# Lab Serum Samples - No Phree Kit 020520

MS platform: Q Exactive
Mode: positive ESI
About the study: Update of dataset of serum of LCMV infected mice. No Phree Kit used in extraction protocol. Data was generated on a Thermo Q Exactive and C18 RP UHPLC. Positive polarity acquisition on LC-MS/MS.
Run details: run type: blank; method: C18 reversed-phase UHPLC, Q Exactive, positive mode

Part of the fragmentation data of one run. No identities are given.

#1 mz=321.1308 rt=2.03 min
<pre>
63.971 (int. 5),
100.087 (int. 7),
275.016 (int. 8),
321.131 (int. 100)
</pre>

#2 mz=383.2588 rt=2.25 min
<pre>
59.950 (int. 5),
121.022 (int. 5),
123.042 (int. 7),
129.147 (int. 6),
141.026 (int. 7),
274.011 (int. 7),
383.259 (int. 100)
</pre>

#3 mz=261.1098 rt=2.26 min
<pre>
83.936 (int. 4),
84.960 (int. 11),
102.934 (int. 4),
149.024 (int. 5),
203.105 (int. 7),
261.109 (int. 100)
</pre>

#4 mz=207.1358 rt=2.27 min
<pre>
57.936 (int. 1),
74.938 (int. 2),
83.061 (int. 1),
84.960 (int. 22),
102.956 (int. 2),
102.971 (int. 4),
115.964 (int. 100),
116.961 (int. 1),
116.973 (int. 5),
120.981 (int. 2),
124.087 (int. 2),
125.987 (int. 4),
133.975 (int. 37),
138.980 (int. 1),
142.975 (int. 2),
143.997 (int. 7),
148.087 (int. 3),
149.060 (int. 2),
156.991 (int. 4),
162.008 (int. 1),
165.114 (int. 7),
165.991 (int. 8),
166.097 (int. 2),
184.002 (int. 12),
207.139 (int. 5)
</pre>

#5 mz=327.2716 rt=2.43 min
<pre>
50.943 (int. 2),
57.071 (int. 3),
61.942 (int. 3),
61.969 (int. 2),
67.055 (int. 3),
69.071 (int. 4),
77.006 (int. 20),
81.071 (int. 3),
83.086 (int. 3),
95.016 (int. 100),
95.086 (int. 5),
184.074 (int. 6),
235.895 (int. 5),
243.267 (int. 4),
277.747 (int. 3),
327.273 (int. 24)
</pre>

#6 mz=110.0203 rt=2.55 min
<pre>
67.055 (int. 1),
72.938 (int. 3),
77.999 (int. 11),
86.007 (int. 3),
87.005 (int. 100),
88.005 (int. 20),
90.948 (int. 2),
96.010 (int. 9),
97.010 (int. 9)
</pre>

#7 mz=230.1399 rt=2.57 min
<pre>
146.989 (int. 5),
148.087 (int. 15),
224.195 (int. 5),
230.140 (int. 100)
</pre>

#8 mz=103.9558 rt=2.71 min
<pre>
58.066 (int. 2),
60.082 (int. 9),
62.930 (int. 100),
80.940 (int. 1)
</pre>

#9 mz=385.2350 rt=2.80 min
<pre>
84.115 (int. 5),
88.076 (int. 5),
123.042 (int. 12),
137.057 (int. 10),
181.085 (int. 6),
183.063 (int. 7),
265.066 (int. 7),
330.922 (int. 6),
368.762 (int. 6),
375.863 (int. 6),
385.234 (int. 100)
</pre>

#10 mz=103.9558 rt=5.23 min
<pre>
53.003 (int. 2),
53.998 (int. 5),
55.019 (int. 3),
59.069 (int. 1),
60.081 (int. 4),
62.930 (int. 100),
63.011 (int. 10),
64.019 (int. 7),
75.101 (int. 1),
77.027 (int. 3),
81.021 (int. 3),
103.956 (int. 1)
</pre>

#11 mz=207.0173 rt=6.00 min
<pre>
74.938 (int. 1),
84.946 (int. 1),
102.957 (int. 1),
115.964 (int. 100),
116.972 (int. 5),
133.975 (int. 34),
138.980 (int. 2),
142.975 (int. 1),
156.990 (int. 4),
165.991 (int. 8),
184.001 (int. 12)
</pre>

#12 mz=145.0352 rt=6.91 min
<pre>
55.935 (int. 2),
60.987 (int. 1),
62.930 (int. 4),
72.938 (int. 2),
78.998 (int. 2),
84.960 (int. 14),
85.946 (int. 1),
90.948 (int. 3),
97.008 (int. 9),
102.949 (int. 2),
102.971 (int. 2),
103.956 (int. 3),
104.009 (int. 2),
116.972 (int. 4),
118.943 (int. 1),
118.968 (int. 5),
119.975 (int. 1),
121.966 (int. 23),
122.020 (int. 100),
123.023 (int. 1),
126.972 (int. 2),
140.030 (int. 1),
140.951 (int. 1),
145.035 (int. 1)
</pre>

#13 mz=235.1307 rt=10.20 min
<pre>
84.960 (int. 14),
142.134 (int. 4),
171.033 (int. 5),
177.089 (int. 6),
186.092 (int. 3),
189.043 (int. 11),
235.131 (int. 100)
</pre>

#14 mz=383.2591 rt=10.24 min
<pre>
123.042 (int. 11),
167.984 (int. 7),
172.033 (int. 7),
281.126 (int. 6),
383.258 (int. 100)
</pre>

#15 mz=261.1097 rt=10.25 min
<pre>
84.960 (int. 17),
90.977 (int. 7),
258.207 (int. 8),
261.109 (int. 100)
</pre>

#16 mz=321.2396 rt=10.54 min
<pre>
69.071 (int. 6),
81.070 (int. 6),
131.169 (int. 6),
131.894 (int. 5),
184.073 (int. 15),
240.122 (int. 7),
321.240 (int. 100)
</pre>

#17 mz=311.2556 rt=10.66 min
<pre>
57.071 (int. 5),
69.070 (int. 8),
71.086 (int. 4),
81.071 (int. 3),
83.086 (int. 7),
85.102 (int. 2),
86.061 (int. 2),
95.086 (int. 4),
97.065 (int. 3),
97.102 (int. 6),
109.101 (int. 3),
123.042 (int. 3),
123.117 (int. 3),
128.107 (int. 2),
135.117 (int. 3),
149.134 (int. 3),
178.143 (int. 3),
193.800 (int. 2),
237.112 (int. 6),
274.758 (int. 3),
275.272 (int. 3),
311.256 (int. 100)
</pre>

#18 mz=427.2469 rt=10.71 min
<pre>
167.105 (int. 9),
189.017 (int. 8),
301.141 (int. 18),
315.120 (int. 20),
381.186 (int. 6),
390.150 (int. 7),
416.267 (int. 7),
427.245 (int. 100)
</pre>

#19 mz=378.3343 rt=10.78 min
<pre>
54.079 (int. 6),
97.983 (int. 5),
158.956 (int. 6),
167.884 (int. 7),
192.828 (int. 7),
246.064 (int. 7),
347.712 (int. 7),
372.875 (int. 7),
378.336 (int. 100)
</pre>

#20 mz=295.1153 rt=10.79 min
<pre>
57.088 (int. 3),
70.899 (int. 4),
95.086 (int. 4),
97.102 (int. 4),
123.042 (int. 22),
179.068 (int. 6),
181.084 (int. 5),
195.099 (int. 11),
207.099 (int. 8),
221.114 (int. 5),
235.127 (int. 4),
237.109 (int. 23),
295.115 (int. 100)
</pre>

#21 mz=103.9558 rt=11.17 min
<pre>
50.544 (int. 2),
60.082 (int. 12),
62.930 (int. 100),
87.591 (int. 2)
</pre>

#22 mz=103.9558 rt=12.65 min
<pre>
53.003 (int. 2),
53.998 (int. 4),
55.019 (int. 4),
60.082 (int. 4),
62.930 (int. 100),
63.011 (int. 17),
64.019 (int. 7),
75.101 (int. 2),
77.027 (int. 4),
81.022 (int. 2)
</pre>

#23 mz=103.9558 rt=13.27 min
<pre>
53.998 (int. 4),
55.019 (int. 3),
59.061 (int. 1),
60.082 (int. 4),
62.930 (int. 100),
63.011 (int. 20),
64.019 (int. 10),
71.084 (int. 2),
77.027 (int. 4),
80.940 (int. 2),
81.021 (int. 4)
</pre>

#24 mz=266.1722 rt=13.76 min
<pre>
81.886 (int. 4),
115.916 (int. 4),
209.079 (int. 15),
266.172 (int. 100)
</pre>

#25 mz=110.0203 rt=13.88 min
<pre>
68.944 (int. 2),
72.938 (int. 2),
74.998 (int. 1),
77.999 (int. 11),
86.007 (int. 3),
87.005 (int. 100),
88.005 (int. 18),
90.948 (int. 2),
96.010 (int. 12),
97.010 (int. 13)
</pre>

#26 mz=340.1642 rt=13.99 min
<pre>
131.001 (int. 9),
132.996 (int. 18),
144.996 (int. 14),
159.011 (int. 16),
169.032 (int. 13),
171.011 (int. 11),
172.991 (int. 22),
173.027 (int. 12),
174.990 (int. 23),
176.985 (int. 41),
183.048 (int. 10),
185.010 (int. 15),
185.027 (int. 17),
187.006 (int. 32),
188.987 (int. 12),
189.006 (int. 41),
191.001 (int. 100),
192.003 (int. 13),
192.999 (int. 15),
201.022 (int. 20),
203.003 (int. 11),
203.021 (int. 14),
205.017 (int. 38),
227.037 (int. 26),
231.033 (int. 12),
241.053 (int. 23),
337.148 (int. 10),
340.165 (int. 26)
</pre>

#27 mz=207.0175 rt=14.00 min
<pre>
74.938 (int. 1),
84.946 (int. 1),
102.957 (int. 1),
115.964 (int. 100),
116.973 (int. 5),
133.975 (int. 34),
138.980 (int. 2),
142.975 (int. 2),
156.991 (int. 4),
165.991 (int. 7),
184.002 (int. 11)
</pre>

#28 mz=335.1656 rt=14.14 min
<pre>
82.968 (int. 6),
84.960 (int. 9),
119.890 (int. 6),
230.874 (int. 14),
270.868 (int. 19),
288.879 (int. 13),
333.151 (int. 33),
335.167 (int. 100)
</pre>

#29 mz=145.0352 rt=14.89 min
<pre>
55.935 (int. 2),
62.930 (int. 4),
67.935 (int. 1),
72.938 (int. 2),
78.998 (int. 2),
84.938 (int. 1),
84.960 (int. 15),
85.946 (int. 2),
90.949 (int. 2),
97.008 (int. 8),
102.949 (int. 1),
102.971 (int. 3),
103.956 (int. 3),
104.009 (int. 2),
116.972 (int. 4),
118.968 (int. 4),
120.965 (int. 2),
121.966 (int. 24),
122.020 (int. 100),
126.972 (int. 2),
140.030 (int. 1),
140.951 (int. 2),
145.035 (int. 1)
</pre>
